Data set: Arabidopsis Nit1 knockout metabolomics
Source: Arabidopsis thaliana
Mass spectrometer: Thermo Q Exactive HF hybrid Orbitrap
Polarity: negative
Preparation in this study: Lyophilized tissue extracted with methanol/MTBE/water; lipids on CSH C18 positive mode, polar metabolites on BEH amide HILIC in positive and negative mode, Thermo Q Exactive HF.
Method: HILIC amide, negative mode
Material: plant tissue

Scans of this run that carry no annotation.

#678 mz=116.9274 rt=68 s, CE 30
strong (>30%): 116.927
medium (5-30%): 99.925
weak (<5%): 73.028 85.023 108.082

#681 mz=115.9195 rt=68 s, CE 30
strong (>30%): 57.974 115.919

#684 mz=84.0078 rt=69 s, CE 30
strong (>30%): 84.008
medium (5-30%): 53.131 53.965 60.508 69.181 70.541

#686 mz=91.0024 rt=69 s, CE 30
strong (>30%): 54.535 56.591 63.173 63.950 73.951

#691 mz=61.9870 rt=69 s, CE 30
strong (>30%): 61.987

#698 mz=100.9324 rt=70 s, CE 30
strong (>30%): 100.932
medium (5-30%): 73.028
weak (<5%): 59.012

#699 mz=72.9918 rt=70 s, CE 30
strong (>30%): 72.992
weak (<5%): 62.670

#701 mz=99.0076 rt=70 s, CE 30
strong (>30%): 71.012 99.008

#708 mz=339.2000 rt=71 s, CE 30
strong (>30%): 339.200
weak (<5%): 183.011

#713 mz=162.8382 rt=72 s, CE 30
strong (>30%): 162.838
weak (<5%): 61.987

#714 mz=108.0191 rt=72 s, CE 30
strong (>30%): 65.997
medium (5-30%): 108.019

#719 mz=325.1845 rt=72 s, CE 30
strong (>30%): 325.184
medium (5-30%): 183.011

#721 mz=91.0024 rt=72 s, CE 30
strong (>30%): 53.866 56.611 66.179 72.923 72.975 78.458 82.508 83.423

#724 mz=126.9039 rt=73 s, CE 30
strong (>30%): 126.904
weak (<5%): 126.881 126.926 126.932

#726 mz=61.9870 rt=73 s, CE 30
strong (>30%): 61.987

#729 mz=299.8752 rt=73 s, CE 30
strong (>30%): 126.904
medium (5-30%): 254.817

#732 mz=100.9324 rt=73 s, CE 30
strong (>30%): 100.932
weak (<5%): 59.013 73.028

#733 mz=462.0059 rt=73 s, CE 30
strong (>30%): 126.904

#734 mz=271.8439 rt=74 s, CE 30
strong (>30%): 126.904
medium (5-30%): 254.817 271.844

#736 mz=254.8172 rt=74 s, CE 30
strong (>30%): 126.904
medium (5-30%): 175.024 254.817

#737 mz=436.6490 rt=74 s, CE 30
strong (>30%): 126.904 436.649

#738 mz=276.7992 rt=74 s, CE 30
strong (>30%): 126.904 276.799

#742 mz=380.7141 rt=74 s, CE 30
strong (>30%): 126.904
medium (5-30%): 380.714

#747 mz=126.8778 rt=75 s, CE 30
strong (>30%): 126.904
weak (<5%): 126.881 126.933

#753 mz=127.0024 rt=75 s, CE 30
strong (>30%): 126.904
weak (<5%): 126.882 126.927 126.932

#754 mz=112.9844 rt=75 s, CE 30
strong (>30%): 68.994
weak (<5%): 112.984

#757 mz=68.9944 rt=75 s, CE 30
strong (>30%): 68.994

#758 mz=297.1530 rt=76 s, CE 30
strong (>30%): 297.153
weak (<5%): 183.011

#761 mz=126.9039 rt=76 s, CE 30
strong (>30%): 126.904
weak (<5%): 126.881 127.039

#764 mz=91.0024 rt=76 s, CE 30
strong (>30%): 50.682 51.208
